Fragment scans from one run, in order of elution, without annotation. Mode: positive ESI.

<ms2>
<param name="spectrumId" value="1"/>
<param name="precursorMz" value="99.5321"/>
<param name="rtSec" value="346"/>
<masses>77.9996 87.0027 88.0244 97.0073 97.0306</masses>
<heights>36.0 39.8 100.0 22.0 47.0</heights>
</ms2>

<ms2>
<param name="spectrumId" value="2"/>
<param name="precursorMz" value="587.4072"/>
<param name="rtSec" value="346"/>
<masses>101.0596 103.0763 117.0924 131.1071 133.0840 161.1177 177.1139 191.1270 274.1739 307.3211</masses>
<heights>23.6 100.0 42.9 23.1 74.4 84.6 42.9 38.5 19.7 19.8</heights>
</ms2>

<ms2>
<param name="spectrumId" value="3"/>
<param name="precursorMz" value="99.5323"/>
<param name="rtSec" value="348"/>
<masses>79.0188 88.0243 96.0077 97.0284</masses>
<heights>100.0 61.7 29.9 37.4</heights>
</ms2>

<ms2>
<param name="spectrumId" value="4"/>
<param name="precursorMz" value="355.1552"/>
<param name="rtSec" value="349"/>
<masses>87.0397 142.9395 233.2289 297.8821 298.2090 318.9818 345.1938 353.1751 353.2586 355.1535</masses>
<heights>4.8 12.7 3.5 1.9 6.2 3.4 2.9 5.4 6.2 100.0</heights>
</ms2>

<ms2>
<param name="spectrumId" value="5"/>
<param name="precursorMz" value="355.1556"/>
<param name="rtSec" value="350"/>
<masses>142.9372 171.0067 233.9077 262.8804 271.2543 317.1889 331.2196 352.9215 353.2631 355.1520</masses>
<heights>10.4 5.9 9.3 5.9 6.2 6.2 6.9 5.9 7.1 100.0</heights>
</ms2>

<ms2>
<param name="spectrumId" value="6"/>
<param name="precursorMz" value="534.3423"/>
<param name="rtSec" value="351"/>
<masses>117.0926 133.0859 145.0876 147.1006 177.1143 253.2130 485.5232 531.8559 532.3474 534.3383</masses>
<heights>9.4 19.6 5.9 10.9 7.6 5.5 5.9 11.3 8.3 100.0</heights>
</ms2>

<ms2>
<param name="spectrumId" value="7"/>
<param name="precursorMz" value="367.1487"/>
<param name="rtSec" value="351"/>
<masses>193.9497 239.1309 243.1648 259.1584 261.1805 269.1775 279.1892 287.1887 305.2004 367.1490</masses>
<heights>12.1 15.5 17.9 23.8 22.1 14.3 12.6 56.0 29.5 100.0</heights>
</ms2>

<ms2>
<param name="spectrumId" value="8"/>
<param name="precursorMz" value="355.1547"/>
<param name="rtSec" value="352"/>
<masses>106.0739 133.1040 143.9477 275.1896 288.9153 309.7116 333.2241 335.1724 353.3061 355.1520</masses>
<heights>11.0 8.8 10.4 9.3 7.2 11.7 7.5 11.6 14.5 100.0</heights>
</ms2>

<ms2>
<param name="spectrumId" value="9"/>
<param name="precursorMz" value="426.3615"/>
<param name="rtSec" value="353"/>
<masses>117.0931 307.2643 308.2668 322.8676 341.3840 369.1359 387.4074 406.1752 423.1726 426.3595</masses>
<heights>2.7 37.5 5.6 1.8 1.8 1.8 2.2 2.1 2.9 100.0</heights>
</ms2>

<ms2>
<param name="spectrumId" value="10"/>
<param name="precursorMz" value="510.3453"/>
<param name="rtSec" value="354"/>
<masses>89.0670 103.0775 131.1071 133.0820 147.1064 191.1274 371.2322 377.2451 507.5009 510.3503</masses>
<heights>41.1 51.1 83.9 100.0 81.8 54.3 41.4 40.0 62.2 58.6</heights>
</ms2>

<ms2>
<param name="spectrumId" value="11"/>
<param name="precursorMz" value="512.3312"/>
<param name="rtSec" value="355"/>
<masses>109.1077 166.0929 191.1260 207.0539 273.0992 332.1785 338.2720 505.3304 507.5087 509.8113</masses>
<heights>45.7 54.7 61.4 74.0 45.7 46.1 47.6 55.5 63.4 100.0</heights>
</ms2>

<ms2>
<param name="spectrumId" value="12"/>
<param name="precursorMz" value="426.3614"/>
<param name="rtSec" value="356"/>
<masses>197.9088 307.2625 308.2695 309.2714 388.1591 405.1640 406.1663 423.1771 424.1671 426.3583</masses>
<heights>6.3 29.4 6.7 9.3 6.3 15.0 7.9 8.3 7.9 100.0</heights>
</ms2>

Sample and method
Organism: Homo sapiens
Acquired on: maXis
Sample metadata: method: C18 reverse phase, ESI positive, maXis; clinical group: healthy; material: facial skin swab; extract: ethanol-water 1:1
Study: Shiseido skin samples
